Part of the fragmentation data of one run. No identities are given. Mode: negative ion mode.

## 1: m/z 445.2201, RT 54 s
M (5 to 20%):
78.9152 93.0289 129.0538 192.1207 195.0434 221.1544 237.1128 273.0814 281.0993 287.0697 289.0874 293.1799 297.1583 371.0554
S (20 to 50%):
220.1442 236.1013 375.0340
Vs (over 50%):
353.0471

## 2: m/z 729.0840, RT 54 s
W (up to 5%):
220.1421 221.1544 236.0948 236.1078 281.2406 376.0170 445.0622
M (5 to 20%):
282.2548 354.0432 375.0285
S (20 to 50%):
729.0888
Vs (over 50%):
353.0471

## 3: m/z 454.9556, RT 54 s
W (up to 5%):
80.9162 136.0860 177.0911 192.0389
M (5 to 20%):
129.0554 192.1129 193.1562 205.1256 236.1035 351.0250 354.0670 355.0539 371.0527 375.0204
S (20 to 50%):
220.1484 221.1544 354.0485
Vs (over 50%):
353.0419

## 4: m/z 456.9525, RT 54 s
W (up to 5%):
309.1333 345.1658 351.0250 371.0392 372.0386 378.0250 455.1861
M (5 to 20%):
100.9298 129.0554 354.0485 355.0512 356.0581 372.0602 375.0150
Vs (over 50%):
353.0392

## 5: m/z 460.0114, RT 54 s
M (5 to 20%):
129.0506 129.0618 130.0646 354.0511 356.0713 376.0251 378.0223
S (20 to 50%):
353.0498
Vs (over 50%):
375.0313

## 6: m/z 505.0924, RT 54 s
W (up to 5%):
79.9559 354.0591
S (20 to 50%):
353.0419
Vs (over 50%):
375.0258

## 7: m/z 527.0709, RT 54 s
W (up to 5%):
129.0522 354.0485
S (20 to 50%):
353.0471
Vs (over 50%):
375.0313

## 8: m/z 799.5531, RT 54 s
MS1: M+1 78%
M (5 to 20%):
281.2501 327.2202 353.0445 726.5490
S (20 to 50%):
307.2684 527.2449
Vs (over 50%):
375.0231 799.5577

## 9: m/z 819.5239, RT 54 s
W (up to 5%):
59.0169 116.9230 152.9939 255.2252 282.2383 283.2377 283.2590 744.5358 744.5703 770.5705 799.5101 799.5935
M (5 to 20%):
61.9895 281.2454 327.2355 799.5577
S (20 to 50%):
745.5483
Vs (over 50%):
819.5151

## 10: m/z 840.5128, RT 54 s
M (5 to 20%):
80.9200 281.2501 303.2276 327.2253 746.5309 746.5693 766.5543 767.5467 769.5645 790.4968 819.6076 820.5009 820.5331 840.5085
S (20 to 50%):
744.5473 745.5522 766.5232
Vs (over 50%):
819.5151

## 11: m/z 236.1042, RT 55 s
M (5 to 20%):
61.9884 79.9547 116.0525 148.0533 175.0718 177.0780 192.1129 218.0872
S (20 to 50%):
177.1005
Vs (over 50%):
63.9632

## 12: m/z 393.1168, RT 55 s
M (5 to 20%):
59.0147 61.9884 74.0037 79.9584 121.0304 129.0474 129.0618 134.0382 153.0686 161.0344 192.0506 197.0580 198.0554
S (20 to 50%):
96.9605 271.0766
Vs (over 50%):
93.0343 241.0758 375.0231

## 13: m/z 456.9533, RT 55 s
W (up to 5%):
372.0575
M (5 to 20%):
354.0432 355.0512
S (20 to 50%):
375.0258
Vs (over 50%):
353.0419

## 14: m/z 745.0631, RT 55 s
W (up to 5%):
256.2273 283.2543 354.0458 391.0105 417.2575 462.3097 480.3098 481.3112 485.1599
M (5 to 20%):
192.0506 253.2133 282.2548
Vs (over 50%):
255.2364 281.2501 353.0498

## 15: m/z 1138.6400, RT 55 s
W (up to 5%):
253.2133 255.2252 256.2273 354.0644 744.4860 745.0535 745.0919
M (5 to 20%):
281.2501 282.2548 480.2914 744.5320 744.5895
Vs (over 50%):
353.0498 745.4870 745.5100 745.5560

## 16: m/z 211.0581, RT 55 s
M (5 to 20%):
41.9978 59.0115 61.9884 68.9952 79.9597 80.9187 96.9550 120.0231 164.0313 165.0713
S (20 to 50%):
85.0632 99.9342
Vs (over 50%):
129.0554

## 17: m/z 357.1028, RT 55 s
S (20 to 50%):
61.9873 78.9177 79.9559 93.0438 153.0738 196.0376 241.0649 263.0353 339.2368
Vs (over 50%):
59.0169 198.0692 264.0253

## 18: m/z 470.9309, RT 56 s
W (up to 5%):
129.0569 192.0486 329.0554 355.1492 357.0344 375.0231
M (5 to 20%):
354.0537 390.9994
Vs (over 50%):
353.0524

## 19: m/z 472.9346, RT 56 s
M (5 to 20%):
354.0458 355.0433 355.0618
S (20 to 50%):
371.0689
Vs (over 50%):
353.0524

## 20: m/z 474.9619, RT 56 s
M (5 to 20%):
78.9177 156.9963 255.2296 354.0352 355.0618 372.0521 373.0692 375.0231 375.0367 377.0394 391.0021 473.2837 473.3020
S (20 to 50%):
355.0486 371.0391
Vs (over 50%):
353.0471 371.0635

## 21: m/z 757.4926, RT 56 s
S (20 to 50%):
269.2404 282.2406 353.0366 353.0550 354.0379 375.0367 705.5200 757.4894
Vs (over 50%):
267.2360 371.0580

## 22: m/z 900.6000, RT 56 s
S (20 to 50%):
115.0435 116.9276 281.2430 353.0497 756.5422 757.4507 758.4333 758.5030
Vs (over 50%):
129.0601 141.0162 757.5049 757.5552 757.5861

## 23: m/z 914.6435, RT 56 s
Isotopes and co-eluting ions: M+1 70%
W (up to 5%):
78.9165 154.8487 182.8231 281.2430 327.2202 744.5319 744.5549 756.5500
M (5 to 20%):
742.5013 742.5357 746.5078 770.5822 900.5221 900.5389 900.6233
S (20 to 50%):
770.5587
Vs (over 50%):
129.0569 914.6394

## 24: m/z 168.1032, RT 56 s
S (20 to 50%):
80.0502 132.8662
Vs (over 50%):
61.9895 78.9140 82.9550

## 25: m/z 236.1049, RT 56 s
M (5 to 20%):
59.0115 78.9177 79.9572 80.9187 82.0628 93.0302 121.0273 136.0532 180.8355 217.0840 218.0913 218.0996 236.1056
S (20 to 50%):
63.9609 116.0540 148.0533 192.1148
Vs (over 50%):
177.0911

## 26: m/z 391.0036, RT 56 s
W (up to 5%):
79.9584 289.0850 354.0511
M (5 to 20%):
93.0343 195.0473 273.0953 391.0049
Vs (over 50%):
353.0524

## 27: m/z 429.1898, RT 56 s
W (up to 5%):
59.0158 100.9326 154.9431 156.9928 182.8250 195.0453 243.0696 272.0723 273.0814 277.1343
M (5 to 20%):
129.0554 134.0382 271.0812 354.0458 371.0526
S (20 to 50%):
298.9923 391.0049
Vs (over 50%):
353.0418

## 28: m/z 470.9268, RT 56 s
M (5 to 20%):
391.0021
Vs (over 50%):
353.0471

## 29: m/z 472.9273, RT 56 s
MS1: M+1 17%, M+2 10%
W (up to 5%):
78.9215 369.0659 371.0905 372.0602 388.2480 391.0188
M (5 to 20%):
354.0537 355.0406 355.0618 375.0258 390.9938
Vs (over 50%):
353.0418 371.0635

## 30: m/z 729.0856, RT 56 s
W (up to 5%):
355.0512 371.0445 473.2714
M (5 to 20%):
354.0432 375.0231
Vs (over 50%):
353.0471 729.0887

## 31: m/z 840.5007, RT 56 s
M (5 to 20%):
80.9149 282.2454 303.2251 354.0326 354.0511 375.0204 728.5311 729.1039 729.5061 729.5593 730.0755 766.5504
S (20 to 50%):
281.2524 729.0660 766.5309 790.5363
Vs (over 50%):
353.0445 744.5626

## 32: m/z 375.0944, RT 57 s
W (up to 5%):
61.9896 77.0368 121.0259
M (5 to 20%):
59.0115 71.0150 78.9215 79.9560 127.1106 220.1507 221.1567 236.1102 243.0808 272.0771 277.0176 311.0611
S (20 to 50%):
93.0330
Vs (over 50%):
80.9175 271.0768

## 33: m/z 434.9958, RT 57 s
M (5 to 20%):
74.0049 129.0571 160.8384 171.0516 192.0371 192.0527 255.2321 271.0791 293.9506 351.0227 355.0515 377.0316 403.2472
S (20 to 50%):
78.9153 80.9163
Vs (over 50%):
375.0316

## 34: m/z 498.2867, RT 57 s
M (5 to 20%):
78.9190 80.9213 129.0443 192.0449 352.0475 354.0541
S (20 to 50%):
353.0475 375.0316
Vs (over 50%):
498.2840

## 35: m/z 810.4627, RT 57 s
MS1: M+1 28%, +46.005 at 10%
M (5 to 20%):
255.2321 702.5417 714.4651 716.5549 717.5257 723.4736 744.5020
S (20 to 50%):
78.9165 253.2135 281.2432 714.4915 745.5337 795.4792 795.5624 810.4741
Vs (over 50%):
716.5060 745.5644 795.5386

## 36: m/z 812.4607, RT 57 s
W (up to 5%):
255.2276 480.2733 480.3102 714.2661 717.4918
M (5 to 20%):
80.9175 253.2158 281.2409 714.5140 717.5220 717.5370 718.5122 718.5724 738.5062 745.5490 745.5720 795.5069
Vs (over 50%):
716.5173

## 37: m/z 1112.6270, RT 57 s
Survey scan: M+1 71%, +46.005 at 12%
W (up to 5%):
619.7159 718.5122 812.4354 812.4635 812.5636
M (5 to 20%):
354.0250 355.0621 716.4797 716.5248 717.5069 812.5156
Vs (over 50%):
353.0475 1112.6151

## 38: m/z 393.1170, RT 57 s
W (up to 5%):
79.9572 241.0695 271.0745 289.0900 354.0541
M (5 to 20%):
93.0344 195.0396 273.0886
Vs (over 50%):
353.0448

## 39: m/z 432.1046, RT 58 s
M (5 to 20%):
116.9277 129.0539 129.0683 158.8434 195.0573 198.0615 241.0739 271.0652 352.1899 354.0514 375.0343 375.0452
Vs (over 50%):
78.9190 353.0501

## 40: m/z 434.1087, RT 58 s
M (5 to 20%):
129.0571 130.0615 151.0346 158.8417 192.0390 210.1124 281.1042 353.0342 374.2374 376.0309 377.0125
S (20 to 50%):
80.9175 160.8402 353.0554 375.0289
Vs (over 50%):
78.9190

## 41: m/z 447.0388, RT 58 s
M (5 to 20%):
59.0126 129.0555 160.8420 169.0908 192.0449 223.1610 375.0180 376.0418 388.0739 434.2412 434.2939
S (20 to 50%):
78.9178 237.1066
Vs (over 50%):
80.9163

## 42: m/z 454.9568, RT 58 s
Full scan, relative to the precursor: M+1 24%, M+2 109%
M (5 to 20%):
354.0541 375.0234
Vs (over 50%):
353.0475

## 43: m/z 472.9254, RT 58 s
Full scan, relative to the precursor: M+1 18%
W (up to 5%):
355.0595
M (5 to 20%):
354.0514 375.0234 391.0053
S (20 to 50%):
371.0476
Vs (over 50%):
353.0448

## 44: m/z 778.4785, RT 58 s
M (5 to 20%):
78.9203 236.1015 351.9526 354.0329 355.0463 371.0368 371.0584 375.0343 454.9586 473.2749 704.5431
S (20 to 50%):
78.9153 728.5470 778.4744
Vs (over 50%):
353.0475

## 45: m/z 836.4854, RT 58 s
M (5 to 20%):
61.9885 241.2091 281.2480 303.2278 704.5021 716.4948 728.5508 784.5905
S (20 to 50%):
353.0422 740.5200 743.5400 762.5105 778.4900 778.5606 836.4852
Vs (over 50%):
78.9178 704.5505 742.5364

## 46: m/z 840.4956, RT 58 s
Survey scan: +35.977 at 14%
M (5 to 20%):
78.9165 80.9175 255.2276 480.3133 728.5583 740.4855 742.5326 746.5430 790.5173 790.5410 836.4771 836.4933 836.5258
S (20 to 50%):
281.2456 745.5644 766.5433 840.4970
Vs (over 50%):
744.5518

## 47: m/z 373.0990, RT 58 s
W (up to 5%):
79.9585 96.9592 159.0099 205.1217 220.1527 350.9963
M (5 to 20%):
59.0148 93.0371 157.9945 158.9904 220.1465 221.1525 236.1080 255.2321 287.0747 352.0501
Vs (over 50%):
78.9190 351.0332

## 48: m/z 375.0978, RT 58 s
W (up to 5%):
59.0115 221.1734
M (5 to 20%):
78.9178 220.1423 221.1504 236.0993 271.0814
Vs (over 50%):
80.9175

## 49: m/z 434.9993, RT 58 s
M (5 to 20%):
152.9923 160.8402 241.0673 271.0513 271.0698 283.2568 293.9482 377.0342
S (20 to 50%):
78.9190 80.9150 129.0602 192.0526
Vs (over 50%):
375.0288

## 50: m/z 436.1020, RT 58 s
M (5 to 20%):
61.9863 110.9852 129.0523 192.0468 375.0125 375.0479 376.0390 377.0233
S (20 to 50%):
78.9190 162.8423 351.0358 375.0316
Vs (over 50%):
80.9150

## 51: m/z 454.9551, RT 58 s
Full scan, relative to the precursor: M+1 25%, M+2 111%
M (5 to 20%):
354.0567 375.0234
Vs (over 50%):
353.0448

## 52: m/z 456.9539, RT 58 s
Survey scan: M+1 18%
M (5 to 20%):
354.0540 355.0489 375.0288
Vs (over 50%):
353.0474

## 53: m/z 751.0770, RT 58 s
M (5 to 20%):
304.2294 354.0382 354.0540 354.0646 355.0489 355.0674 375.0316 751.0763
Vs (over 50%):
353.0527

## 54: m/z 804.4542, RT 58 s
M (5 to 20%):
129.0491 129.0587 255.2321 267.2316 281.2526 282.2456 301.2101 354.0514 375.0261 722.4799 730.6077 744.5211 751.5385 751.5616
S (20 to 50%):
353.0421 804.4529
Vs (over 50%):
730.5432 730.5698

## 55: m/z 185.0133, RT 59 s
M (5 to 20%):
79.9572 96.9592
Vs (over 50%):
80.9163

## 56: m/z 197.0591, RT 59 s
S (20 to 50%):
59.0105 79.9560 96.9565
Vs (over 50%):
78.9165 80.9163

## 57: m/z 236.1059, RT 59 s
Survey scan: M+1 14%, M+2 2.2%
W (up to 5%):
79.9560 190.0871 190.1064 201.0867 203.0681 208.1434
M (5 to 20%):
63.9587 116.0556 148.0551 176.0829 217.0883 218.0894
S (20 to 50%):
192.1130
Vs (over 50%):
177.0931

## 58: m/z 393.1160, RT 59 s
W (up to 5%):
79.9585 271.0814
M (5 to 20%):
93.0343 195.0475 241.0738 273.0909 289.0852
Vs (over 50%):
353.0448

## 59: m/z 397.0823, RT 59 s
M (5 to 20%):
59.0148 78.9178 80.9087 80.9200 96.9606 120.9100 129.0507 137.0204 220.1486 221.1588 236.0950 236.1101 273.0793 289.0852 314.9616
S (20 to 50%):
241.0716 273.0932
Vs (over 50%):
353.0368

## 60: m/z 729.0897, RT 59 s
W (up to 5%):
281.2455 351.9394 375.0043
M (5 to 20%):
354.0461 375.0479
S (20 to 50%):
729.0855
Vs (over 50%):
353.0500

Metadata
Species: Homo sapiens
Acquired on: ABI Sciex 6600 TripleTOF
Study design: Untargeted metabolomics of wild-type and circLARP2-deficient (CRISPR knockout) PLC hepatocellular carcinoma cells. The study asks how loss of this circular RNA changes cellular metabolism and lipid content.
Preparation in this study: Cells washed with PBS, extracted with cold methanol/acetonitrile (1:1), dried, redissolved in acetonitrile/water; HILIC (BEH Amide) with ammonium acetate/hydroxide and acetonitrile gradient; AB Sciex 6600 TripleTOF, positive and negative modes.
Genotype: circLARP2 knockout
Material: Cultured cells
Strain: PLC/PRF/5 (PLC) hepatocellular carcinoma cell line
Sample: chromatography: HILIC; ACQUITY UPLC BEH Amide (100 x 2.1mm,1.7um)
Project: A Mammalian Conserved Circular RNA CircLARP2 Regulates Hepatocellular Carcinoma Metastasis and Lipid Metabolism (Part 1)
